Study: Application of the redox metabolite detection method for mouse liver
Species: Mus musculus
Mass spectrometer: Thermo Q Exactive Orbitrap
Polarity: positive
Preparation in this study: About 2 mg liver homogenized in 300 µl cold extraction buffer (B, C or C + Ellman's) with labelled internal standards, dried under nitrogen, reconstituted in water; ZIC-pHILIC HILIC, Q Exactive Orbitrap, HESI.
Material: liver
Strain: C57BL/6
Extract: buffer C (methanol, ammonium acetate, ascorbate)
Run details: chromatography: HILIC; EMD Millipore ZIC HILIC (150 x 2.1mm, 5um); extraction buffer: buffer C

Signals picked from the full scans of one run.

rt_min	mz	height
8.63	431.070	1.7e5
8.63	141.999	1.5e5
8.63	230.027	1.4e5
8.63	298.096	1.4e5
8.63	269.116	1.2e5
8.63	233.149	1.1e5
8.63	338.182	9.1e4
8.63	74.099	8.4e4
8.63	297.003	8.4e4
8.63	453.052	8.3e4
8.63	292.102	7.2e4
8.63	320.170	6.9e4
8.63	233.046	6.5e4
8.63	397.065	5.0e4
8.63	496.340	4.8e4
8.63	429.078	4.6e4
8.63	247.140	4.4e4
8.63	248.016	4.4e4
8.63	235.021	4.4e4
8.63	309.227	4.4e4
8.63	200.023	4.1e4
8.63	194.033	4.1e4
8.63	260.160	3.3e4
8.66	332.095	1.9e5
8.66	125.076	1.8e5
8.66	399.098	1.6e5
8.66	415.093	1.0e5
8.66	414.177	9.5e4
8.66	234.108	7.9e4
8.66	188.176	7.2e4
8.66	495.075	6.8e4
8.66	323.021	6.6e4
8.66	342.131	5.8e4
8.66	250.188	4.2e4
8.66	309.023	2.7e4
8.68	389.104	7.0e4
8.68	294.109	6.6e4
8.68	308.028	4.7e4
8.68	488.178	4.6e4
8.68	215.064	4.6e4
8.68	159.076	3.8e4
8.71	407.096	1.9e5
8.71	165.051	1.4e5
8.71	290.075	1.4e5
8.71	200.044	1.2e5
8.71	156.087	1.2e5
8.71	193.082	1.0e5
8.71	140.002	1.0e5
8.71	596.232	8.3e4
8.71	408.079	7.2e4
8.71	759.217	5.1e4
8.71	159.138	4.6e4
8.73	406.079	1.1e5
8.73	156.065	9.2e4
8.73	246.181	6.2e4
8.73	301.074	5.8e4
8.76	306.029	2.0e5
8.76	82.052	1.9e5
8.76	156.024	1.9e5
8.76	385.149	1.8e5
8.76	251.123	1.2e5
8.76	328.090	1.0e5
8.76	156.099	8.3e4
8.76	175.072	7.9e4
8.76	408.054	7.4e4
8.76	373.067	7.2e4
8.76	219.097	6.9e4
8.76	195.102	6.3e4
8.76	758.218	6.1e4
8.76	98.975	5.7e4
8.76	124.024	5.3e4
8.76	579.151	4.8e4
8.76	143.019	3.7e4
8.78	253.023	1.7e5
8.78	288.060	1.4e5
8.78	164.084	1.2e5
8.78	710.095	1.0e5
8.78	255.018	6.9e4
8.78	74.014	6.5e4
8.78	215.102	6.2e4
8.78	425.287	5.6e4
8.78	113.060	5.4e4
8.78	149.060	5.0e4
8.78	366.128	4.8e4
8.78	158.996	4.2e4
8.78	219.018	4.2e4
8.81	401.214	2.2e5
8.81	209.033	1.3e5
8.81	469.079	9.8e4
8.81	81.045	8.6e4
8.81	940.066	8.4e4
8.81	211.029	6.4e4
8.81	117.102	5.1e4
8.81	118.068	3.9e4
8.83	268.051	2.2e5
8.83	83.060	1.6e5
8.83	219.995	1.6e5
8.83	112.087	1.4e5
8.83	111.055	1.1e5
8.83	388.028	1.1e5
8.83	161.092	1.0e5
8.83	95.060	9.9e4
8.83	74.013	5.0e4
8.83	457.171	4.9e4
8.86	281.029	1.9e5
8.86	82.052	1.9e5
8.86	169.986	1.6e5
8.86	379.072	1.6e5
8.86	309.129	1.4e5
8.86	790.103	1.4e5
8.86	318.129	1.4e5
8.86	214.091	1.2e5
8.86	575.112	1.1e5
8.86	221.003	9.7e4
8.86	370.121	8.7e4
8.86	219.134	7.7e4
8.86	345.010	7.2e4
8.86	358.980	5.7e4
8.86	417.039	5.7e4
8.88	403.044	2.0e5
8.88	335.094	1.8e5
8.88	395.049	1.7e5
8.88	265.085	1.6e5
8.88	458.167	1.6e5
8.88	246.090	1.6e5
8.88	174.040	1.5e5
8.88	145.049	1.5e5
8.88	132.117	1.3e5
8.88	337.011	1.3e5
8.88	760.580	1.2e5
8.88	252.997	1.2e5
8.88	111.068	1.0e5
8.88	93.045	9.6e4
8.88	117.138	9.3e4
8.88	114.055	9.2e4
8.88	127.039	8.0e4
8.88	516.032	6.9e4
8.88	520.064	6.3e4
8.88	372.066	5.2e4
8.90	383.039	2.5e5
8.90	144.066	2.3e5
8.90	465.015	1.4e5
8.90	203.102	1.3e5
8.90	759.570	1.3e5
8.90	571.081	1.2e5
8.90	381.118	1.2e5
8.90	250.111	1.1e5
8.90	362.083	9.7e4
8.90	92.059	9.0e4
8.90	220.093	8.9e4
8.90	133.083	7.7e4
8.90	322.106	7.3e4
8.90	75.093	6.0e4
8.90	85.346	5.9e4
8.90	318.025	5.9e4
8.93	86.060	2.3e5
8.93	108.010	1.6e5
8.93	420.015	1.2e5
8.93	115.050	8.6e4
8.93	284.106	8.3e4
8.93	106.086	7.9e4
8.93	320.091	7.5e4
8.95	258.132	1.9e5
8.95	98.984	1.7e5
8.95	355.110	9.0e4
8.95	398.020	8.7e4
8.95	131.082	8.3e4
8.95	184.181	7.3e4
8.95	893.135	6.7e4
8.98	127.032	2.7e5
8.98	413.998	2.1e5
8.98	454.135	1.6e5
8.98	536.119	1.4e5
8.98	191.102	1.3e5
8.98	441.131	1.1e5
8.98	495.066	1.1e5
8.98	91.052	1.0e5
8.98	71.073	8.8e4
8.98	539.021	7.3e4
8.98	90.032	4.7e4
9.00	442.127	2.8e5
9.00	98.984	2.3e5
9.00	336.087	2.0e5
9.00	90.058	1.6e5
9.00	86.096	1.4e5
9.00	87.017	1.3e5
9.00	822.432	1.2e5
9.00	340.000	1.2e5
9.00	97.027	1.1e5
9.00	164.091	1.1e5
9.00	252.108	9.9e4
9.00	588.445	9.3e4
9.00	582.546	9.1e4
9.00	270.010	8.4e4
9.00	166.063	6.0e4
9.03	231.093	2.8e5
9.03	465.098	1.9e5
9.03	585.554	1.6e5
9.03	795.056	1.3e5
9.03	85.028	1.3e5
9.03	590.112	1.2e5
9.03	577.158	1.2e5
9.03	620.080	1.1e5
9.03	400.028	8.4e4
9.03	391.018	6.7e4
9.03	375.040	5.5e4
9.05	273.018	2.8e5
9.05	258.219	2.0e5
9.05	648.061	1.8e5
9.05	473.084	1.3e5
9.05	332.517	1.1e5
9.05	399.347	6.2e4
9.08	361.056	2.6e5
9.08	525.043	1.3e5
9.08	762.084	1.2e5
9.08	348.242	1.2e5
9.08	73.065	1.0e5
9.08	119.035	9.1e4
9.08	250.188	7.0e4
9.10	102.055	2.7e5
9.10	141.018	2.5e5
9.10	378.083	2.3e5
9.10	229.118	2.1e5
9.10	532.088	1.9e5
9.10	848.126	1.8e5
9.10	387.035	1.7e5
9.10	147.065	1.7e5
9.10	367.149	1.5e5
9.10	637.070	1.5e5
9.10	518.092	1.4e5
9.10	113.060	1.3e5
9.10	313.143	1.1e5
9.10	314.136	9.2e4
9.10	102.074	8.9e4
9.10	130.086	8.2e4
9.10	195.101	7.8e4
9.13	250.093	1.6e5
9.13	133.061	1.5e5
9.13	268.104	1.4e5
9.13	138.055	1.1e5
9.13	360.061	1.0e5
9.13	166.086	8.9e4
9.13	95.013	8.2e4
9.15	876.108	2.8e5
9.15	147.123	2.3e5
9.15	395.024	2.2e5
9.15	130.089	2.0e5
9.15	190.119	1.9e5
9.15	144.102	1.3e5
9.15	824.092	1.2e5
9.15	217.129	1.0e5
9.15	112.039	8.7e4
9.15	192.138	8.3e4
9.15	482.405	7.5e4
9.15	172.080	7.0e4
9.17	130.058	1.7e5
9.17	582.591	1.4e5
9.17	645.098	1.3e5
9.17	688.585	1.1e5
9.17	85.052	1.0e5
9.17	707.604	8.4e4
9.17	759.571	7.9e4
9.17	80.964	7.7e4
9.20	100.112	1.8e5
9.20	247.092	1.2e5
9.20	281.061	9.1e4
9.22	85.048	2.2e5
9.22	256.013	8.3e4
9.22	117.139	6.2e4
9.25	789.130	2.3e5
9.25	758.567	1.3e5
9.25	772.147	1.3e5
9.25	537.165	1.2e5
9.25	610.183	1.1e5
9.25	520.084	9.0e4
9.25	261.242	7.2e4
9.25	570.456	5.7e4
9.27	914.145	2.5e5
9.27	147.086	2.0e5
9.27	356.279	1.9e5
9.27	147.125	1.8e5
9.27	130.090	1.7e5
9.27	130.041	1.6e5
9.27	647.134	1.4e5
9.27	319.149	1.2e5
9.27	200.184	8.7e4
9.27	471.105	7.6e4
9.27	444.332	7.6e4
9.27	236.222	6.5e4
9.27	468.389	6.0e4
9.30	73.789	2.7e5
9.30	428.036	1.7e5
9.30	73.901	7.8e4
9.30	419.088	6.7e4
9.30	149.117	5.8e4
9.30	806.568	5.4e4
9.30	118.068	4.1e4
9.32	151.048	2.1e5
9.32	169.986	2.1e5
9.32	146.980	2.1e5
9.32	210.089	1.8e5
9.32	235.129	1.5e5
9.32	524.056	1.5e5
9.32	811.113	1.4e5
9.32	488.358	1.3e5
9.32	184.181	1.0e5
9.32	420.015	9.6e4
9.32	936.125	9.4e4
9.32	286.113	8.3e4
9.32	822.809	7.7e4
9.32	298.039	7.3e4
9.32	526.431	6.7e4
9.32	340.393	6.7e4
9.32	221.003	5.8e4
9.32	167.154	5.4e4
9.32	424.363	4.7e4
9.32	380.337	4.4e4
9.32	178.123	4.3e4
9.32	129.102	3.3e4
9.35	172.060	2.7e5
9.35	342.139	1.7e5
9.35	177.123	1.4e5
9.35	239.102	1.3e5
9.35	212.053	1.3e5
9.35	152.032	9.3e4
9.35	358.980	8.7e4
9.35	262.092	6.5e4
9.35	226.050	6.4e4
9.35	87.055	5.9e4
9.35	262.141	5.8e4
9.35	195.088	4.4e4
9.37	415.042	1.3e5
9.37	210.196	1.2e5
9.37	420.107	1.0e5
9.37	225.054	8.5e4
9.37	183.149	8.0e4
9.37	128.082	7.3e4
9.37	237.196	7.2e4
9.37	433.105	7.0e4
9.37	185.032	6.2e4
9.37	144.138	6.0e4
9.37	120.044	6.0e4
9.37	121.040	5.0e4
9.37	209.077	4.6e4
9.37	143.107	4.3e4
9.40	477.070	1.7e5
9.40	580.102	1.0e5
9.40	822.308	9.3e4
9.40	471.053	8.9e4
9.40	145.170	8.6e4
9.40	888.982	7.9e4
9.40	448.290	7.8e4
9.40	182.165	7.6e4
9.40	157.134	5.9e4
9.42	290.087	1.2e5
9.42	134.081	6.7e4
9.42	340.159	6.5e4
9.42	232.043	6.5e4
9.42	400.305	4.0e4
9.42	166.098	3.5e4
9.45	436.342	2.1e5
9.45	175.108	1.6e5
9.45	464.373	1.5e5
9.45	272.171	1.5e5
9.45	476.394	1.1e5
9.45	246.181	1.1e5
9.45	403.305	8.3e4
9.45	188.176	7.4e4
9.45	244.165	6.9e4
9.45	322.295	6.3e4
9.45	488.300	6.3e4
9.45	740.188	5.2e4
9.45	329.192	4.8e4
9.45	148.025	4.8e4
9.45	588.446	4.7e4
9.45	784.151	4.5e4
9.45	141.139	4.2e4
9.45	237.108	3.8e4
9.47	113.107	2.2e5
9.47	326.108	2.2e5
9.47	386.067	1.5e5
9.47	196.073	9.0e4
9.47	308.041	7.6e4
9.47	664.462	7.6e4
9.47	435.300	6.8e4
9.47	219.097	6.7e4
9.47	360.140	6.4e4
9.47	204.134	6.3e4
9.47	141.051	5.3e4
9.47	415.211	5.3e4
9.47	408.272	4.9e4
9.47	304.248	4.9e4
9.47	759.571	4.6e4
9.47	173.165	4.4e4
9.47	412.138	4.3e4
9.47	786.599	4.0e4
9.50	245.059	2.4e5
9.50	74.098	2.0e5
9.50	307.949	1.8e5
9.50	290.080	1.5e5
